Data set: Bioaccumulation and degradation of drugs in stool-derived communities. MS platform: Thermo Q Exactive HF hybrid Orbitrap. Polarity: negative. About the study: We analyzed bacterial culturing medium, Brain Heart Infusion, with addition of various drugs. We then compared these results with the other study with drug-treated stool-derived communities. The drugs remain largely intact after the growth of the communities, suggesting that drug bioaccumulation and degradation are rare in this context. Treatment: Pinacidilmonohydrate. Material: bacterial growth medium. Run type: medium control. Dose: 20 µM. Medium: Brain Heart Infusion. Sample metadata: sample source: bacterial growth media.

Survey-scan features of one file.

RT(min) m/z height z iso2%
0.34 231.932 5.3e6 - -
0.34 116.928 3.0e6 - -
0.34 115.920 2.2e6 - -
0.34 100.933 1.8e6 - -
0.35 112.985 8.6e6 - -
0.35 217.017 1.7e6 1 -
0.39 112.985 9.3e6 - -
0.39 128.035 2.8e6 1 -
0.39 393.278 2.4e6 1 31
0.41 180.103 3.0e6 - -
0.41 256.134 2.8e6 - -
0.41 166.050 2.6e6 - -
0.42 121.029 3.3e7 1 -
0.42 150.019 1.0e7 1 -
0.42 242.140 4.5e6 - -
0.42 228.124 4.2e6 - -
0.42 145.048 1.7e6 - -
0.42 204.066 1.7e6 - -
0.42 112.985 2.9e7 1 -
0.42 189.076 1.9e7 1 -
0.42 187.007 1.4e7 1 4
0.42 195.113 6.8e6 1 -
0.42 200.092 4.1e6 1 -
0.42 188.986 3.6e6 - -
0.42 154.980 3.2e6 - -
0.42 126.904 3.1e6 - -
0.42 136.040 3.1e6 - -
0.42 68.995 2.4e6 - -
0.42 122.024 2.3e6 - -
0.42 203.002 2.1e6 - -
0.42 160.920 1.8e6 - -
0.42 229.098 1.7e6 - -
0.43 358.150 4.3e7 1 -
0.43 303.140 6.6e6 - -
0.43 190.928 4.3e6 - -
0.43 372.069 3.5e6 - -
0.43 146.938 2.8e6 - -
0.43 432.171 2.7e6 - -
0.44 93.045 9.0e6 1 -
0.44 434.241 2.0e6 - -
0.44 61.040 6.2e6 - -
0.44 372.117 5.1e6 1 10
0.44 91.003 4.3e6 - -
0.44 290.163 2.3e6 - -
0.45 244.157 7.0e8 1 1
0.45 280.134 3.5e7 1 31
0.45 307.153 3.0e7 1 2
0.45 93.045 1.1e7 1 -
0.45 245.154 1.0e7 1 -
0.45 61.039 6.1e6 - -
0.45 126.952 4.0e6 - -
0.45 525.298 2.9e6 1 31
0.45 489.321 2.6e6 1 -
0.46 328.118 1.5e7 1 28
0.46 340.159 2.2e6 1 -
0.46 82.953 4.2e6 - -
0.46 61.987 2.2e6 - -
0.46 193.090 1.8e6 - -
0.47 82.953 3.3e6 - -
0.47 253.062 2.5e6 - -
0.48 228.124 4.0e6 1 -
0.48 445.257 6.3e6 1 -
0.48 130.087 3.5e6 - -
0.48 101.024 2.2e6 - -
0.48 214.108 2.0e6 - -
0.50 200.092 4.2e7 1 1
0.50 156.102 1.1e7 1 -
0.50 234.077 4.1e6 - -
0.51 200.129 1.1e7 1 -
0.51 126.952 3.3e6 - -
0.52 140.035 8.4e6 1 -
0.52 307.073 3.7e6 1 -
0.53 126.952 1.3e7 - -
0.53 186.077 1.1e7 1 -
0.53 151.039 6.2e6 1 -
0.53 175.061 5.7e6 1 -
0.53 142.087 3.5e6 1 -
0.53 107.049 3.3e6 1 -
0.53 131.071 3.6e7 1 1
0.53 112.985 1.4e7 - -
0.53 137.024 4.9e6 1 -
0.53 186.113 4.8e6 1 -
0.53 428.186 4.0e6 1 3
0.53 234.113 3.1e6 1 -
0.54 167.046 2.6e6 1 -
0.54 376.236 1.7e6 1 -
0.55 82.953 9.8e6 - -
0.55 84.950 3.5e6 - -
0.55 129.019 2.8e6 1 -
0.56 145.050 6.1e6 1 -
0.56 210.077 2.2e6 1 -
0.57 328.118 9.6e6 1 32
0.57 84.950 2.7e6 - -
0.58 115.003 2.1e6 - -
0.58 117.055 3.3e7 1 1
0.58 165.055 5.0e6 1 -
0.58 218.049 1.9e6 - -
0.59 110.957 2.4e6 - -
0.60 117.055 3.2e7 1 1
0.60 89.024 2.0e7 1 1
